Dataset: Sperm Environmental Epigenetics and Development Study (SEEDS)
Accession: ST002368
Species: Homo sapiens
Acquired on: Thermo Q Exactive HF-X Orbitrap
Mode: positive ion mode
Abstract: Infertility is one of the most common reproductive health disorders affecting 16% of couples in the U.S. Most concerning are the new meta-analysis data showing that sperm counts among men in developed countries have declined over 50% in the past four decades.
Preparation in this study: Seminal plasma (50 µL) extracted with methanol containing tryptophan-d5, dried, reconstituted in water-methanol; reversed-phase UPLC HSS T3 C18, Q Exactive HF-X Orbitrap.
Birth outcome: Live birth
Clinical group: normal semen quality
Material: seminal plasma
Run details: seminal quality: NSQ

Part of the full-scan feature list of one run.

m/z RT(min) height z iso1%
494.911 4.09 7.5e7 3 76
577.285 4.09 3.1e7 - -
279.134 4.18 2.8e8 1 15
181.072 4.31 5.0e7 - -
468.895 4.33 1.3e8 3 68
337.529 4.38 1.1e9 3 53
409.554 4.38 5.7e8 - -
505.791 4.38 2.4e8 2 52
410.223 4.38 1.3e8 - -
462.481 4.40 1.4e8 2 55
462.732 4.40 1.4e8 - -
616.306 4.40 3.0e7 3 97
205.097 4.47 1.3e9 - -
188.071 4.47 1.3e9 - -
520.015 4.47 2.3e8 - -
519.764 4.47 2.1e8 2 60
384.115 4.47 1.4e8 1 15
416.213 4.47 1.0e8 - -
416.012 4.47 8.9e7 - -
252.073 4.47 7.1e7 - -
520.516 4.47 5.3e7 - -
542.023 4.52 5.1e7 - -
331.197 4.54 7.3e7 - -
164.984 4.56 2.9e7 - -
116.071 4.59 5.6e7 - -
235.581 4.61 6.8e7 2 18
454.191 4.61 3.9e7 1 19
343.630 4.65 6.3e7 - -
229.155 4.67 1.2e9 1 12
116.071 4.67 1.1e8 1 5
116.986 4.67 2.9e7 - -
445.216 4.70 1.8e8 2 42
251.136 4.70 4.7e7 1 11
343.158 4.75 3.2e7 - -
517.250 4.77 4.5e8 - -
517.000 4.77 4.4e8 - -
188.071 4.79 1.4e8 - -
286.608 4.82 6.8e7 - -
522.667 4.84 6.1e7 - -
653.082 4.84 4.4e7 2 44
522.867 4.84 4.3e7 - -
522.466 4.84 4.0e7 - -
652.831 4.84 3.2e7 2 102
399.867 4.86 3.7e8 - -
370.856 4.88 5.6e8 3 55
555.781 4.88 1.8e8 - -
495.492 4.88 7.0e7 - -
495.242 4.88 6.5e7 2 60
181.072 4.91 2.7e8 - -
164.984 4.93 3.0e7 - -
229.155 4.96 1.2e9 1 12
246.170 4.96 9.9e8 - -
116.071 4.96 1.0e8 - -
251.136 5.00 4.2e7 - -
690.667 5.00 3.7e7 - -
690.835 5.00 3.1e7 - -
828.400 5.00 3.1e7 - -
261.144 5.03 2.4e8 - -
395.195 5.05 4.4e7 1 29
181.072 5.07 4.3e7 - -
164.984 5.12 3.1e7 - -
642.729 5.15 5.1e7 1 3
642.528 5.15 3.0e7 1 18
642.929 5.17 4.6e7 - -
246.170 5.17 4.6e7 1 12
535.775 5.17 3.1e7 3 53
460.241 5.20 7.1e8 - -
613.318 5.20 2.8e8 3 96
261.144 5.25 6.3e8 1 12
653.073 5.27 5.2e7 - -
652.822 5.27 3.7e7 2 101
497.064 5.42 8.2e8 - -
496.864 5.42 6.6e8 - -
621.078 5.42 6.2e8 - -
497.263 5.42 5.5e8 - -
620.828 5.42 5.0e8 2 88
621.578 5.42 2.2e8 - -
497.664 5.42 1.1e8 - -
827.434 5.42 9.0e7 3 129
320.124 5.42 3.3e7 - -
180.066 5.45 8.9e7 - -
202.047 5.45 6.9e7 1 9
487.251 5.55 1.6e9 2 50
384.940 5.57 9.2e7 - -
512.583 5.57 6.9e7 3 82
295.129 5.60 2.1e8 1 15
149.012 5.60 3.1e7 - -
621.324 5.62 3.3e7 - -
149.012 5.65 3.0e7 - -
480.244 5.70 8.5e8 2 48
628.086 5.77 3.1e8 - -
502.670 5.77 3.0e8 - -
627.835 5.77 2.4e8 2 93
502.470 5.77 2.4e8 - -
503.070 5.77 1.1e8 - -
628.586 5.77 1.1e8 - -
837.112 5.77 5.1e7 - -
533.040 5.80 6.8e8 - -
532.790 5.80 6.3e8 2 66
533.541 5.80 1.9e8 - -
